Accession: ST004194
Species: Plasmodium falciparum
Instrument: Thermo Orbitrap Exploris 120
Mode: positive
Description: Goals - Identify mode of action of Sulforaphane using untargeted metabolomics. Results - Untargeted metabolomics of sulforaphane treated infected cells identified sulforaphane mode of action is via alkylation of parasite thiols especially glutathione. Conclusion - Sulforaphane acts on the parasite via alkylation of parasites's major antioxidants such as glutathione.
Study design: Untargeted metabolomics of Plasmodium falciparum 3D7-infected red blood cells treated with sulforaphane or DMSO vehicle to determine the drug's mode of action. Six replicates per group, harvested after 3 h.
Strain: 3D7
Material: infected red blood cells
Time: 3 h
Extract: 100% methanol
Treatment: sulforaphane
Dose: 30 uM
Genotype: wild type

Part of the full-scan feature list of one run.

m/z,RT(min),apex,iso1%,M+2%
365.207,5.72,5.9e5,-,-
90.410,5.73,2.3e6,-,-
792.568,5.73,3.7e5,-,-
228.196,5.73,3.6e5,-,-
762.530,5.75,1.1e6,-,-
394.353,5.75,2.4e5,-,-
400.244,5.76,1.2e6,28,-
241.155,5.76,3.3e5,-,-
207.124,5.80,8.0e5,-,-
179.035,5.80,3.2e5,-,-
243.207,5.80,3.1e5,-,-
90.746,5.80,2.5e5,-,-
81.045,5.81,2.7e6,7,-
414.260,5.81,2.8e5,-,-
279.093,5.81,2.6e5,-,-
340.259,5.83,1.4e6,-,-
179.039,5.83,1.4e6,-,-
81.619,5.83,1.2e6,-,-
257.150,5.83,5.6e5,-,-
84.398,5.83,5.3e5,-,-
87.177,5.83,3.9e5,-,-
667.321,5.83,2.5e5,-,-
313.176,5.84,3.0e5,-,-
815.562,5.84,2.8e5,-,-
199.217,5.84,2.5e5,-,-
791.563,5.86,1.5e6,-,-
87.519,5.86,3.9e5,-,-
88.076,5.87,8.6e5,-,-
171.149,5.87,7.6e5,-,-
771.638,5.89,2.4e5,-,-
81.045,5.92,2.7e6,-,-
703.614,5.92,4.2e5,-,-
774.657,5.92,3.9e5,-,-
90.410,5.93,2.8e6,-,-
87.519,5.95,5.1e5,-,-
706.594,5.96,1.3e6,-,-
187.126,5.98,2.8e5,-,-
452.322,5.99,4.9e5,-,-
760.548,6.01,8.6e5,-,-
703.615,6.01,5.6e5,-,-
839.700,6.02,1.3e6,-,-
842.719,6.02,1.2e6,42,-
627.433,6.02,8.6e5,-,-
828.704,6.02,7.6e5,76,-
799.669,6.04,2.6e6,51,-
757.622,6.04,1.2e6,50,-
788.567,6.04,5.8e5,-,-
761.543,6.04,5.4e5,-,-
74.060,6.04,4.8e5,-,-
745.623,6.04,4.4e5,-,-
81.290,6.04,4.3e5,-,-
90.746,6.04,4.0e5,-,-
797.654,6.04,3.2e5,-,-
729.591,6.05,2.8e6,46,-
801.685,6.05,2.7e6,50,18
78.287,6.05,2.0e6,-,-
90.634,6.05,8.1e5,-,-
831.696,6.05,5.1e5,-,-
90.186,6.05,4.3e5,-,-
687.201,6.05,2.8e5,-,-
705.527,6.05,2.7e5,-,-
841.716,6.07,2.1e6,-,-
536.166,6.07,1.6e6,41,27
611.185,6.07,1.2e6,53,27
773.653,6.07,8.5e5,-,-
86.096,6.07,7.0e5,-,-
243.170,6.07,6.9e5,-,-
87.519,6.07,5.5e5,-,-
619.479,6.07,4.5e5,-,-
783.637,6.07,4.3e5,-,-
75.061,6.07,4.2e5,-,-
247.057,6.07,3.6e5,-,-
78.399,6.07,3.6e5,-,-
229.191,6.07,2.9e5,-,-
90.522,6.08,1.7e6,-,-
827.700,6.08,1.5e6,-,-
174.128,6.08,4.9e5,-,-
114.091,6.08,4.8e5,-,-
90.633,6.08,3.6e5,-,-
703.627,6.08,3.4e5,-,-
844.734,6.08,3.2e5,-,-
87.631,6.08,2.5e5,-,-
215.175,6.10,8.4e5,-,-
424.342,6.10,5.8e5,-,-
647.513,6.10,4.6e5,-,-
476.307,6.10,4.1e5,-,-
198.149,6.10,3.9e5,-,-
863.628,6.10,3.9e5,-,-
225.196,6.10,3.5e5,-,-
441.344,6.11,1.5e6,26,-
414.358,6.11,1.3e6,-,-
719.569,6.11,1.2e6,33,-
202.217,6.11,7.9e5,-,-
393.311,6.11,6.3e5,-,-
514.306,6.11,4.4e5,-,-
628.437,6.11,4.1e5,-,-
300.202,6.11,4.0e5,-,-
195.123,6.13,1.8e6,-,-
239.149,6.13,1.2e6,-,-
649.610,6.13,8.1e5,-,-
671.090,6.14,2.8e6,-,-
676.227,6.14,1.8e6,-,-
667.321,6.14,1.8e6,-,-
705.335,6.14,1.5e6,-,-
684.933,6.14,1.4e6,-,-
654.114,6.14,1.2e6,-,-
724.567,6.14,1.2e6,-,-
667.120,6.14,1.1e6,-,-
442.327,6.14,1.0e6,-,-
662.919,6.14,9.1e5,-,-
680.476,6.16,2.8e6,-,-
658.617,6.16,2.3e6,-,-
645.208,6.16,2.1e6,-,-
491.299,6.16,1.9e6,-,-
508.377,6.16,1.9e6,-,-
480.309,6.16,1.6e6,-,-
671.723,6.16,1.6e6,-,-
680.629,6.16,1.5e6,-,-
661.194,6.16,1.5e6,-,-
715.452,6.16,1.4e6,-,-
654.214,6.16,1.4e6,-,-
680.430,6.16,1.4e6,-,-
632.101,6.16,1.4e6,-,-
668.513,6.16,1.3e6,-,-
113.337,6.16,1.3e6,-,-
703.443,6.16,1.1e6,-,-
720.120,6.16,1.0e6,-,-
675.983,6.16,1.0e6,-,-
807.630,6.16,1.0e6,-,-
654.014,6.16,9.8e5,-,-
494.360,6.16,9.7e5,-,-
369.238,6.16,9.4e5,-,-
244.191,6.16,9.2e5,-,-
663.020,6.16,8.8e5,-,-
667.221,6.16,8.5e5,-,-
632.400,6.16,8.1e5,-,-
650.010,6.16,7.5e5,-,-
482.360,6.17,2.9e6,41,-
482.325,6.17,2.8e6,-,-
209.165,6.17,2.1e6,-,-
247.167,6.17,2.0e6,-,-
368.425,6.17,1.9e6,-,-
469.338,6.17,1.8e6,33,-
435.334,6.17,1.7e6,-,-
130.086,6.17,1.7e6,-,-
77.394,6.17,1.6e6,-,-
242.284,6.17,1.6e6,-,-
203.086,6.17,1.6e6,-,-
343.296,6.17,1.5e6,-,-
228.173,6.17,1.4e6,-,-
689.434,6.17,1.4e6,-,-
685.655,6.17,1.3e6,-,-
226.180,6.17,1.3e6,-,-
680.651,6.17,1.3e6,-,-
169.879,6.17,7.7e5,-,-
648.319,6.17,7.1e5,-,-
689.234,6.17,7.1e5,-,-
825.569,6.19,2.7e6,-,-
636.335,6.19,2.7e6,-,-
598.417,6.19,2.3e6,-,-
382.272,6.19,1.9e6,-,-
680.013,6.19,1.5e6,-,-
246.170,6.19,1.5e6,-,-
582.495,6.19,1.4e6,26,-
412.797,6.19,1.4e6,69,-
485.334,6.19,1.3e6,-,-
597.434,6.19,1.3e6,-,-
710.554,6.19,1.2e6,-,-
81.017,6.19,1.0e6,-,-
680.729,6.19,1.0e6,-,-
695.507,6.19,9.8e5,-,-
239.139,6.19,9.3e5,-,-
356.327,6.19,7.9e5,-,-
302.305,6.21,2.7e6,25,96
97.040,6.21,2.5e6,-,-
442.266,6.21,2.2e6,-,-
227.677,6.21,2.0e6,-,-
609.818,6.21,1.2e6,74,-
566.428,6.21,1.0e6,-,-
178.144,6.21,1.0e6,-,-
229.155,6.21,9.4e5,-,-
170.092,6.21,8.8e5,-,-
415.246,6.21,7.8e5,-,-
334.174,6.21,6.4e5,-,-
615.180,6.22,2.9e6,45,-
208.133,6.22,2.3e6,-,-
284.331,6.22,1.1e6,-,-
147.076,6.22,1.0e6,-,-
717.526,6.22,6.1e5,-,-
348.257,6.22,3.6e5,-,-
307.212,6.22,3.5e5,-,-
90.522,6.24,7.6e5,-,-
760.642,6.24,6.6e5,-,-
81.619,6.24,5.5e5,-,-
757.622,6.24,4.3e5,-,-
808.664,6.24,3.2e5,-,-
87.401,6.25,7.0e5,-,-
827.699,6.25,6.9e5,68,-
706.594,6.25,4.9e5,-,-
84.733,6.25,4.0e5,-,-
281.105,6.25,3.9e5,-,-
162.149,6.27,2.3e6,-,-
744.590,6.28,1.1e6,56,-
813.621,6.28,9.8e5,42,27
748.586,6.28,9.2e5,-,-
259.202,6.28,9.0e5,-,-
772.585,6.28,8.9e5,-,-
746.604,6.28,7.6e5,-,-
839.701,6.28,7.0e5,-,-
738.507,6.28,4.4e5,-,-
693.736,6.28,4.2e5,-,-
730.594,6.28,4.0e5,-,-
794.569,6.28,3.6e5,-,-
679.462,6.28,3.5e5,-,-
831.696,6.28,3.0e5,-,-
760.514,6.28,2.6e5,-,-
785.589,6.30,2.5e6,-,-
783.573,6.30,1.9e6,-,-
84.622,6.30,1.9e6,-,-
117.139,6.30,1.4e6,-,-
271.075,6.30,1.3e6,-,-
780.554,6.30,1.1e6,49,-
87.736,6.30,9.5e5,-,-
244.264,6.30,9.3e5,-,-
124.039,6.30,8.8e5,-,-
806.570,6.30,7.6e5,-,-
760.539,6.30,7.2e5,43,-
776.608,6.30,6.2e5,-,-
84.286,6.30,6.1e5,-,-
256.300,6.30,5.9e5,-,-
800.673,6.30,5.5e5,-,-
369.352,6.30,5.1e5,-,-
365.207,6.30,4.4e5,-,-
764.606,6.30,4.4e5,-,-
743.542,6.30,4.2e5,-,-
786.528,6.30,4.1e5,-,-
90.634,6.30,4.0e5,-,-
768.554,6.31,7.5e5,-,-
730.574,6.31,6.1e5,46,-
252.109,6.31,5.1e5,-,-
707.542,6.31,4.0e5,-,-
680.629,6.31,2.8e5,-,-
516.401,6.31,2.7e5,-,-
132.102,6.33,5.5e5,-,-
730.538,6.33,3.7e5,-,-
814.555,6.33,3.0e5,-,-
749.589,6.34,5.0e5,-,-
627.433,6.34,4.4e5,-,-
770.569,6.34,4.3e5,-,-
195.123,6.34,3.5e5,-,-
652.412,6.34,3.3e5,-,-
189.123,6.36,1.6e6,-,-
757.558,6.36,7.4e5,-,-
382.180,6.36,6.0e5,-,-
233.915,6.36,4.3e5,-,-
340.249,6.36,3.5e5,-,-
389.812,6.36,2.8e5,-,-
566.930,6.36,2.6e5,-,-
471.354,6.37,9.7e5,-,-
400.244,6.37,8.1e5,-,-
391.284,6.37,4.2e5,-,-
734.378,6.37,3.5e5,-,-
760.220,6.37,3.3e5,-,-
286.310,6.37,2.9e5,-,-
704.524,6.37,2.4e5,-,-
714.508,6.39,3.9e5,65,-
788.568,6.39,3.0e5,-,-
843.729,6.39,2.9e5,-,-
313.176,6.39,2.8e5,-,-
145.134,6.39,2.7e5,-,-
760.527,6.39,2.6e5,-,-
194.084,6.40,4.2e5,-,-
74.060,6.40,3.0e5,-,-
87.512,6.40,2.9e5,-,-
811.847,6.40,2.9e5,-,-
752.559,6.42,4.3e5,-,-
152.071,6.43,1.6e6,-,-
834.600,6.43,6.0e5,-,-
686.201,6.43,5.3e5,-,-
227.169,6.43,2.9e5,-,-
213.095,6.43,2.6e5,-,-
283.140,6.43,2.5e5,-,-
72.081,6.45,1.1e6,-,-
837.619,6.45,7.0e5,-,-
400.198,6.45,5.6e5,-,-
660.557,6.45,4.2e5,-,-
198.149,6.45,3.2e5,-,-
679.561,6.45,2.7e5,-,-
750.543,6.45,2.5e5,-,-
700.862,6.45,2.5e5,-,-
168.065,6.46,1.8e6,-,-
720.555,6.46,7.4e5,-,-
340.246,6.46,5.6e5,-,-
311.143,6.46,3.5e5,-,-
212.088,6.46,2.6e5,-,-
150.055,6.48,4.9e5,-,-
90.091,6.51,2.3e6,-,-
645.408,6.51,2.7e5,-,-
269.161,6.53,1.9e6,15,-
531.256,6.53,1.3e6,34,-
612.557,6.53,4.3e5,-,-
340.274,6.53,4.3e5,-,-
207.124,6.53,4.3e5,-,-
639.575,6.53,3.4e5,-,-
610.541,6.53,3.3e5,-,-
373.233,6.53,3.1e5,-,-
817.652,6.53,2.6e5,-,-
731.542,6.53,2.5e5,-,-
356.255,6.53,2.4e5,-,-
310.140,6.54,1.2e6,-,-
340.246,6.54,5.7e5,-,-
636.556,6.54,4.8e5,-,-
257.150,6.54,4.1e5,-,-
383.296,6.54,2.4e5,-,-
484.746,6.56,1.1e6,62,-
232.154,6.56,8.6e5,-,-
235.913,6.56,3.4e5,-,-
401.248,6.56,2.9e5,-,-
279.093,6.56,2.4e5,-,-
383.218,6.57,7.8e5,-,-
194.067,6.57,5.5e5,-,-
807.573,6.57,4.4e5,-,-
839.564,6.57,2.9e5,-,-
361.139,6.57,2.4e5,-,-
247.134,6.60,2.7e5,-,-
796.585,6.60,2.6e5,-,-
634.541,6.62,4.4e5,-,-
263.139,6.63,1.1e6,19,-
249.151,6.63,6.3e5,-,-
999.705,6.63,3.1e5,-,-
613.182,6.63,2.7e5,-,-
720.009,6.63,2.6e5,-,-
679.549,6.65,5.3e5,-,-
247.152,6.65,4.5e5,-,-
662.572,6.65,2.5e5,-,-
640.406,6.66,3.1e5,-,-
90.091,6.69,2.1e6,-,-
285.241,6.69,2.9e5,-,-
219.134,6.71,1.2e6,-,-
679.550,6.71,6.5e5,-,-
87.401,6.71,5.4e5,-,-
340.273,6.71,4.4e5,-,-
679.481,6.71,4.3e5,-,-
248.141,6.71,3.7e5,-,-
227.183,6.71,3.5e5,-,-
212.102,6.71,2.9e5,-,-
403.198,6.72,1.0e6,19,-
259.165,6.72,4.3e5,-,-
393.311,6.72,4.0e5,-,-
453.316,6.72,3.4e5,-,-
365.128,6.72,2.9e5,-,-
90.634,6.77,2.7e5,-,-
87.625,6.79,1.2e6,-,-
232.118,6.79,2.6e5,-,-
637.559,6.79,2.6e5,-,-
213.094,6.80,3.0e5,-,-
638.573,6.82,6.9e5,-,-
212.088,6.82,3.7e5,-,-
227.168,6.82,3.5e5,-,-
485.272,6.83,4.1e5,-,-
547.139,6.83,3.6e5,-,-
472.357,6.83,3.4e5,-,-
86.060,6.83,3.0e5,-,-
114.037,6.85,2.3e6,-,-
389.812,6.85,2.4e5,-,-
279.093,6.86,2.9e5,-,-
321.192,6.86,2.6e5,-,-
90.091,6.89,2.6e6,-,-
144.982,6.89,2.1e6,-,-
112.087,6.89,1.3e6,-,-
95.060,6.89,1.2e6,-,-
90.410,6.89,7.2e5,-,-
213.094,6.89,3.1e5,-,-
268.104,6.91,1.1e6,-,-
113.107,6.91,8.6e5,-,-
258.279,6.91,6.2e5,-,-
190.107,6.91,4.3e5,-,-
227.169,6.91,3.7e5,-,-
247.111,6.91,3.6e5,-,-
762.859,6.91,3.1e5,-,-
210.197,6.91,3.0e5,-,-
184.144,6.91,2.9e5,-,-
220.118,6.92,1.0e6,-,-
387.188,6.94,4.3e5,-,-
636.402,6.94,3.4e5,-,-
536.132,6.95,1.7e6,20,-
300.278,6.95,6.6e5,-,-
340.246,6.95,5.5e5,-,-
212.101,6.95,4.2e5,-,-
212.088,6.95,3.8e5,-,-
227.168,6.95,3.5e5,-,-
213.094,6.95,3.3e5,-,-
119.052,6.95,2.9e5,-,-
245.096,6.97,3.1e5,-,-
302.676,6.97,2.8e5,-,-
251.070,6.98,6.7e5,-,-
763.361,6.98,2.8e5,-,-
174.128,6.98,2.4e5,-,-
239.114,7.03,4.8e5,-,-
524.283,7.03,2.4e5,-,-
